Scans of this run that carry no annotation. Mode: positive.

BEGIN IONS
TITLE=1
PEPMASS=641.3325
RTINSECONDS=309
142.943 183
150.082 157
152.105 183
245.062 157
333.205 169
337.095 176
565.238 288
623.323 174
624.344 224
641.331 999
END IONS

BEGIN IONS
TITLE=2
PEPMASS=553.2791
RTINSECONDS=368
152.066 94
180.981 82
203.822 99
222.112 81
269.028 92
323.655 86
435.263 85
494.274 132
550.454 86
553.279 999
END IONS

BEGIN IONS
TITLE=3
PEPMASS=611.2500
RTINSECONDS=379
461.176 152
479.226 152
524.251 216
539.262 207
552.238 657
553.240 156
565.252 266
567.257 163
568.256 152
611.253 999
END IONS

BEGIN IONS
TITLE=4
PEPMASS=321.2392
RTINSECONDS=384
107.071 169
109.051 154
122.061 145
123.070 400
129.058 181
135.070 241
179.136 999
215.134 145
251.007 140
265.171 278
END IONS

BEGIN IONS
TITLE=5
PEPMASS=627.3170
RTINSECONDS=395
189.098 136
285.145 127
319.125 219
414.214 269
432.226 999
433.231 226
566.282 246
567.290 221
609.302 428
627.324 338
END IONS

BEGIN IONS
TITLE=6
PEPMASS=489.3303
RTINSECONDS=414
109.089 139
124.025 126
125.035 186
132.129 135
232.060 165
237.120 124
358.276 167
411.183 126
487.368 193
489.330 999
END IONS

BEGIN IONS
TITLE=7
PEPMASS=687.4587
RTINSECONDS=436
303.238 73
304.929 67
329.153 70
329.206 650
330.210 96
334.862 69
337.100 112
381.237 999
382.243 216
586.258 72
END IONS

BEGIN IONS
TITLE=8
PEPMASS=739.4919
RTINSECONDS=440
258.811 61
297.124 63
379.223 999
380.229 385
381.240 780
382.242 484
383.247 64
407.306 62
428.260 62
473.300 71
END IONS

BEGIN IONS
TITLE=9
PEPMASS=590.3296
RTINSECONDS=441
104.096 510
105.098 166
237.123 161
337.128 161
472.083 166
473.300 999
474.303 556
475.312 241
532.372 460
533.370 262
END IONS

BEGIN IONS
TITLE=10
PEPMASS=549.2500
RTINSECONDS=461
192.068 80
216.199 106
231.061 78
357.235 96
373.210 233
493.260 84
521.255 197
521.382 79
522.256 106
549.249 999
END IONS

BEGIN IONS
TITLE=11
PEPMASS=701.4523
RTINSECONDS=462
198.860 100
337.103 139
341.159 115
349.210 102
371.161 179
373.211 999
374.210 146
385.269 124
513.262 102
613.147 109
END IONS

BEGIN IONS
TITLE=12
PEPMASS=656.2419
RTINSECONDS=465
349.207 748
350.215 226
481.250 99
512.191 77
569.186 79
584.211 90
597.188 88
610.231 92
628.242 88
656.243 999
END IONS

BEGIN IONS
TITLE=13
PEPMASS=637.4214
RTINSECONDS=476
239.077 152
309.179 241
500.343 244
545.368 160
559.234 356
587.223 146
588.226 223
619.258 250
620.263 144
637.423 999
END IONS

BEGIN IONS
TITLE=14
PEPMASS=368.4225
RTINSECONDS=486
85.050 107
101.051 107
105.066 107
118.161 80
138.900 110
176.133 105
223.096 86
269.919 84
325.324 110
368.423 999
END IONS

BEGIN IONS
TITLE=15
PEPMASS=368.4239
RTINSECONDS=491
85.086 131
123.106 108
149.065 141
189.128 125
256.132 118
266.988 133
295.123 118
324.325 172
325.366 129
368.423 999
END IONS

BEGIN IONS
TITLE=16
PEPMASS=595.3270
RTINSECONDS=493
135.036 92
151.998 92
168.030 95
295.185 110
331.216 109
339.223 98
551.311 192
552.311 148
577.317 82
595.331 999
END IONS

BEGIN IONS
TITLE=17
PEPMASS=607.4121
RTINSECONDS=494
209.074 80
310.120 77
459.300 88
463.206 80
491.260 98
551.263 110
581.320 97
589.409 81
591.328 214
607.413 999
END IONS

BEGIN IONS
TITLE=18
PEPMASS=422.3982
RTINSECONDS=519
62.936 95
95.074 96
119.081 109
134.090 99
158.066 90
170.182 999
170.205 280
171.185 130
217.188 97
387.242 109
END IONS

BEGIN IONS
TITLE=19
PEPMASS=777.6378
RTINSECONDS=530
240.826 60
256.813 74
340.420 56
365.301 999
366.306 318
367.318 414
368.317 96
435.325 71
437.316 77
453.232 81
END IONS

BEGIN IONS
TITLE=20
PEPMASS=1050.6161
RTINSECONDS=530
135.022 191
234.216 999
428.261 207
489.495 175
500.490 385
501.493 191
519.502 182
694.520 954
695.531 500
713.541 200
END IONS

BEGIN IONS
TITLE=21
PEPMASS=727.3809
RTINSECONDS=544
170.942 120
186.155 129
297.920 190
337.101 999
337.230 120
338.105 205
339.247 120
352.915 205
354.901 169
410.888 122
END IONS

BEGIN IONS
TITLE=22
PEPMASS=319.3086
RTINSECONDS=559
135.082 407
136.091 458
221.196 507
233.194 175
235.212 963
236.213 181
247.209 190
248.220 268
304.294 236
319.307 999
END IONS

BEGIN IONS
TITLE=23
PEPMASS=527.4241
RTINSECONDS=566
151.006 145
151.997 138
172.059 138
213.007 145
256.812 134
260.807 129
272.029 129
458.243 123
525.288 147
527.427 999
END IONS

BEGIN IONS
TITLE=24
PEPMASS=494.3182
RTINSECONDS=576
253.034 276
289.180 137
303.224 134
305.151 128
309.099 385
363.165 164
365.166 999
366.166 175
421.228 352
455.308 126
END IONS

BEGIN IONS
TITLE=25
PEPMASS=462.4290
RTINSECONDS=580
95.074 78
96.077 75
139.061 85
171.994 83
182.183 76
200.194 999
201.197 207
216.916 78
256.826 77
269.136 77
END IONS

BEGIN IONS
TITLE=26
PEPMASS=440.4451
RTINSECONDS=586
81.055 162
134.060 127
170.187 148
184.198 999
185.200 318
219.167 188
256.260 280
257.256 137
295.188 137
367.173 144
END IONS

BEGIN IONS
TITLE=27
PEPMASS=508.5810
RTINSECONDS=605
82.938 111
148.939 123
196.856 104
248.105 128
249.133 151
265.133 113
337.105 111
358.050 105
429.315 115
508.579 999
END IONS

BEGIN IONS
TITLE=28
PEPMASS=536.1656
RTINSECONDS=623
147.058 249
149.037 304
282.275 187
299.058 999
300.060 242
301.056 288
326.965 300
344.972 292
359.027 191
415.038 240
END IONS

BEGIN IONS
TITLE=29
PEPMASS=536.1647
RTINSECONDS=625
167.045 642
190.064 275
225.032 333
281.045 818
281.290 329
282.277 500
283.024 316
299.057 999
300.057 333
301.057 574
END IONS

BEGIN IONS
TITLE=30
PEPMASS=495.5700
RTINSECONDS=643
103.994 314
202.963 387
233.907 410
240.268 354
243.281 421
258.929 348
270.190 337
321.159 404
422.996 314
495.567 999
END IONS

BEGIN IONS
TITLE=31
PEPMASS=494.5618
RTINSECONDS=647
82.938 154
197.768 127
233.111 127
238.073 137
249.145 129
262.115 120
270.277 146
320.806 154
375.018 135
494.560 999
END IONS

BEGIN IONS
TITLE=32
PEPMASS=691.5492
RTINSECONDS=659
100.108 79
123.032 70
124.075 71
204.086 91
231.080 73
244.266 71
309.281 73
365.263 73
377.255 72
691.549 999
END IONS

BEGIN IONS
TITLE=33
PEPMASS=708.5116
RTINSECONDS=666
495.261 534
496.268 146
551.328 999
552.334 431
553.330 234
607.391 646
608.398 414
609.395 196
663.453 610
664.455 558
END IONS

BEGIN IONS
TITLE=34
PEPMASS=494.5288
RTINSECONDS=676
56.956 140
80.933 138
121.055 149
142.886 127
146.994 151
147.010 144
168.031 151
232.945 138
233.064 235
494.532 999
END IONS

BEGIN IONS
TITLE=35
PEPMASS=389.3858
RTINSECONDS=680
135.082 104
149.014 122
191.025 100
234.209 88
250.223 109
275.118 91
277.260 138
315.383 89
387.265 210
389.384 999
END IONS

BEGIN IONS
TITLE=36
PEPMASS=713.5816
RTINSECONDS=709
142.898 164
188.042 175
196.854 162
251.124 159
271.005 159
301.144 157
322.030 162
468.075 159
534.969 164
713.581 999
END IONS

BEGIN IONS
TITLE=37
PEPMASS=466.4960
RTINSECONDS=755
88.061 128
95.072 121
107.951 134
179.058 128
193.080 149
250.717 145
256.256 208
406.215 121
438.179 125
466.500 999
END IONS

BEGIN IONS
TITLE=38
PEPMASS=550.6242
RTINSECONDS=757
204.057 124
209.077 129
233.020 125
238.260 125
257.112 118
318.958 125
374.738 118
435.192 143
508.535 159
550.626 999
END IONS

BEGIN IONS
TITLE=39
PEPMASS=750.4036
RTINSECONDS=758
256.818 165
374.732 136
384.767 118
427.731 116
430.697 163
511.561 180
709.383 999
710.384 472
711.373 414
712.380 219
END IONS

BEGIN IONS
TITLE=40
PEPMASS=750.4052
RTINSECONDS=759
254.817 154
256.816 122
374.731 118
427.737 133
428.696 134
430.697 213
709.381 999
710.380 392
711.380 385
712.388 251
END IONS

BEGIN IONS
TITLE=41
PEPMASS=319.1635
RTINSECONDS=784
149.061 112
169.069 112
173.091 135
212.102 138
213.107 664
214.112 245
222.144 112
237.108 282
278.140 234
319.164 999
END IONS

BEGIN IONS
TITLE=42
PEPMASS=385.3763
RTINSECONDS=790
111.101 89
142.890 99
148.081 179
301.095 84
301.198 108
324.322 999
324.362 148
325.325 242
326.335 99
353.117 97
END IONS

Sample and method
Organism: Porites
MS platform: maXis
Study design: Coral (Porites) samples were collected to allow 3D visualization of the coral metabolome.
Material: coral tissue
Study: 3D Coral Metabolomics
